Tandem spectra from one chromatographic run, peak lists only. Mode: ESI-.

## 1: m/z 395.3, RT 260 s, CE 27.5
168.2 (11), 191.8 (10), 195.2 (14), 202.0 (9), 219.3 (15), 229.0 (9), 276.0 (7), 289.1 (49), 289.8 (10), 291.4 (11), 297.7 (17), 303.4 (23), 309.0 (25), 312.5 (8), 322.1 (12), 323.3 (16), 331.3 (8), 332.0 (7), 333.4 (17), 337.0 (18), 338.2 (7), 341.3 (11), 350.4 (36), 351.1 (94), 352.1 (30), 353.3 (21), 358.2 (19), 360.1 (8), 362.0 (54), 363.0 (22), 364.5 (14), 365.1 (7), 376.1 (100), 377.1 (54), 378.3 (12), 395.1 (20)

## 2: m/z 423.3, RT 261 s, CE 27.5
154.1 (57), 167.0 (38), 223.0 (10), 245.2 (9), 253.2 (7), 254.0 (15), 282.0 (14), 291.5 (55), 298.5 (12), 304.2 (7), 305.1 (8), 307.1 (12), 309.4 (11), 313.0 (8), 336.4 (7), 337.1 (12), 352.0 (7), 354.1 (10), 360.2 (24), 365.4 (13), 368.2 (14), 377.5 (19), 378.2 (31), 378.9 (29), 379.6 (15), 380.3 (21), 382.1 (11), 390.3 (24), 391.2 (26), 392.3 (11), 400.2 (9), 404.2 (43), 405.1 (100), 406.2 (73), 407.1 (29), 408.9 (29)

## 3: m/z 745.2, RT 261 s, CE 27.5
699.8 (5), 734.5 (6), 735.3 (100)

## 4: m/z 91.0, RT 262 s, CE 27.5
59.0 (4), 70.9 (7), 89.1 (6), 91.0 (100)

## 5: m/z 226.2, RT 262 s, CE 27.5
83.0 (5), 167.0 (4), 181.0 (4), 182.1 (7), 183.2 (5), 184.1 (100), 185.1 (8)

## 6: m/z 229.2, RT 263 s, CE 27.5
110.9 (100), 154.9 (9), 184.5 (10), 185.1 (10), 188.9 (18)

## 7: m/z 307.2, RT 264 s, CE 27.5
257.2 (4), 259.1 (100), 260.4 (21), 261.2 (90), 262.2 (29), 263.2 (10), 279.1 (10), 289.2 (9)

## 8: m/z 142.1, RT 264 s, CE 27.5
58.0 (1), 71.0 (2), 97.0 (2), 98.7 (1), 101.0 (1), 112.0 (1), 113.0 (3), 114.1 (2), 123.0 (3), 124.0 (1), 126.8 (3), 133.1 (2), 142.1 (100)

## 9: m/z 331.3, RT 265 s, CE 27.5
162.0 (45), 163.1 (5), 189.1 (6), 243.2 (30), 244.2 (6), 253.2 (4), 269.2 (64), 270.2 (10), 287.2 (100), 288.3 (19), 295.1 (4), 313.2 (43), 314.3 (7)

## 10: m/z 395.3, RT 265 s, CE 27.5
153.8 (9), 176.2 (7), 185.0 (6), 193.8 (6), 197.0 (21), 223.0 (9), 236.2 (13), 251.3 (9), 285.0 (6), 297.2 (4), 312.6 (4), 319.0 (6), 320.1 (10), 321.2 (8), 322.9 (5), 325.4 (6), 337.1 (6), 351.0 (100), 352.1 (21), 353.3 (7), 362.2 (31), 368.1 (6), 376.1 (7), 377.1 (45), 378.2 (17)

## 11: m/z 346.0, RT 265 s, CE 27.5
266.1 (100), 267.1 (19)

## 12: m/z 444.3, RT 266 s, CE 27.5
127.9 (29), 145.9 (51), 225.1 (7), 253.0 (6), 271.2 (16), 297.2 (6), 314.1 (12), 315.2 (60), 316.3 (8), 382.4 (5), 385.1 (7), 400.2 (51), 401.2 (20), 425.3 (4), 426.2 (100), 427.3 (36)

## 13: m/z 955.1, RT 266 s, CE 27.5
931.6 (13), 932.3 (9), 934.0 (12), 937.7 (100), 940.7 (8)

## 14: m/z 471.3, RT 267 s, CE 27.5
154.0 (70), 180.3 (9), 253.2 (14), 315.3 (23), 329.3 (21), 333.2 (26), 334.2 (9), 341.3 (23), 342.4 (10), 346.2 (8), 351.5 (9), 355.5 (21), 358.3 (8), 367.0 (8), 376.1 (10), 381.2 (9), 390.5 (20), 395.1 (11), 396.4 (21), 397.7 (25), 408.1 (26), 410.6 (10), 416.7 (12), 424.3 (8), 425.2 (11), 426.3 (55), 427.1 (58), 427.8 (30), 429.5 (11), 438.7 (22), 439.3 (14), 442.2 (13), 449.7 (13), 452.2 (100), 453.1 (77), 454.1 (57)

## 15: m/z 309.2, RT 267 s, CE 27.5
247.2 (100), 248.2 (13), 291.2 (57), 292.2 (8)

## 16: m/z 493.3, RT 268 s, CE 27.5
331.1 (4), 372.8 (6), 373.4 (27), 374.4 (6), 449.5 (12), 450.3 (9), 474.3 (9), 475.3 (100), 476.3 (33), 493.0 (6)

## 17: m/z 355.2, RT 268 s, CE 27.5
162.1 (17), 193.1 (7), 311.2 (100)

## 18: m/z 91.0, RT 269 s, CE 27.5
59.0 (5), 70.9 (9), 89.0 (4), 91.0 (100)

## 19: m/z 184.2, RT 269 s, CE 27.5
57.2 (11), 68.9 (16), 70.9 (4), 88.9 (40), 97.1 (9), 101.0 (16), 106.8 (4), 109.0 (11), 113.0 (7), 120.0 (7), 120.9 (4), 122.6 (12), 125.0 (19), 137.0 (5), 139.1 (100), 140.0 (24), 141.1 (51), 151.1 (13), 153.0 (21), 155.0 (10), 163.1 (8), 164.1 (4), 165.1 (36), 165.9 (16), 167.0 (37), 179.4 (6), 184.0 (5)

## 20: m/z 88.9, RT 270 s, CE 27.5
88.3 (7), 88.9 (100)

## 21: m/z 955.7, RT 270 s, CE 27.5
928.7 (15), 931.6 (7), 934.0 (15), 936.9 (13), 937.6 (100), 940.3 (10)

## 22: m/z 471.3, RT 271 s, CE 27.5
195.0 (8), 269.1 (5), 395.4 (9), 396.4 (13), 408.6 (5), 426.3 (9), 427.1 (15), 453.1 (100), 454.3 (13)

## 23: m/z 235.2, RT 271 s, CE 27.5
79.0 (100), 191.0 (12), 192.0 (5), 195.0 (7), 205.8 (9), 217.1 (11), 218.9 (11), 220.2 (35)

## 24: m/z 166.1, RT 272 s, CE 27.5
97.0 (9), 121.1 (35), 122.9 (57), 124.0 (10), 136.2 (13), 137.1 (15), 139.0 (7), 147.0 (4), 149.0 (100), 150.0 (19), 150.9 (7), 157.0 (72), 166.1 (48)

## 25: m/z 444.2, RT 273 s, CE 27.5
128.0 (33), 146.1 (52), 181.1 (7), 194.1 (5), 225.0 (14), 271.3 (20), 272.2 (4), 314.2 (27), 315.4 (28), 316.1 (4), 382.3 (10), 383.3 (4), 399.2 (10), 400.2 (77), 401.3 (35), 426.2 (100), 427.1 (27)

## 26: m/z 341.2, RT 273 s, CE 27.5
223.0 (100), 297.2 (18), 298.2 (12), 323.1 (5)

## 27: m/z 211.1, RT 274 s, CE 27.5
154.0 (100), 167.1 (43)

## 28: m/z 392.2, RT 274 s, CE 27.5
274.1 (40), 292.1 (6), 318.1 (22), 348.2 (100), 349.3 (8)

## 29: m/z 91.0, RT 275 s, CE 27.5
59.0 (4), 70.9 (9), 89.0 (2), 91.0 (100)

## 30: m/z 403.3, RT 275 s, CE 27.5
143.1 (21), 161.1 (11), 178.9 (13), 223.1 (100), 224.2 (24), 284.2 (9), 285.2 (7), 296.1 (6), 297.1 (11), 317.7 (5), 322.1 (5), 324.0 (5), 327.2 (5), 328.1 (5), 335.0 (9), 341.1 (17), 344.2 (7), 357.1 (9), 358.2 (24), 359.6 (7), 360.3 (7), 370.7 (11), 372.5 (6), 384.2 (13), 385.1 (22), 386.3 (9)

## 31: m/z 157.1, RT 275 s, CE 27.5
113.0 (1), 139.1 (1), 157.0 (100)

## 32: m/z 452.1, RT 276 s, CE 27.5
154.0 (100), 297.1 (35)

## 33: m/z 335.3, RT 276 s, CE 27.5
101.0 (4), 187.1 (17), 205.0 (4), 241.1 (6), 247.3 (4), 257.4 (13), 272.2 (8), 273.2 (19), 275.2 (42), 290.2 (5), 291.2 (12), 295.0 (100), 296.0 (5), 316.3 (10), 317.3 (35), 318.2 (6)

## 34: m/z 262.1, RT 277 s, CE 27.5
80.1 (18), 181.0 (100), 182.0 (10)

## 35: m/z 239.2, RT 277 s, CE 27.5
128.9 (74), 155.0 (4), 195.1 (11), 221.1 (100), 222.2 (9), 223.0 (5)

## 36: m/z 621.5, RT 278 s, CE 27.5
535.4 (100), 536.5 (25), 559.4 (63), 560.4 (23), 603.5 (41), 604.4 (11)

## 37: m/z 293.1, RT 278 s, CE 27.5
221.1 (29), 236.1 (100)

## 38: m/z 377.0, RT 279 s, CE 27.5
293.1 (5), 315.0 (100), 358.8 (10)

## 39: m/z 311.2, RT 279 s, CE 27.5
249.3 (100), 250.2 (10), 293.2 (44), 294.3 (5)

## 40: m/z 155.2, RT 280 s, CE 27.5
58.1 (1), 70.8 (3), 99.1 (1), 110.0 (2), 111.2 (10), 112.1 (4), 113.1 (3), 114.1 (1), 125.9 (2), 127.0 (21), 136.0 (3), 137.1 (17), 139.1 (1), 140.0 (1), 145.9 (1), 155.0 (100)

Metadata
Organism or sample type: Rattus norvegicus
Mass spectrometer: Thermo Q Exactive Orbitrap
Preparation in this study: Brain hemisphere flash frozen in liquid nitrogen; reversed phase ACE Excel 2 C18-PFP column (100 x 2.1 mm, 2 um); Thermo Q Exactive Orbitrap, positive and negative modes.
This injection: material: brain tissue; method: negative mode, reversed phase C18-PFP; chromatography: Reversed phase; ACE Excel 2 C18-PFP (100 x 2.1mm, 2um)
Data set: Cocaine administration and withdrawal
Accession: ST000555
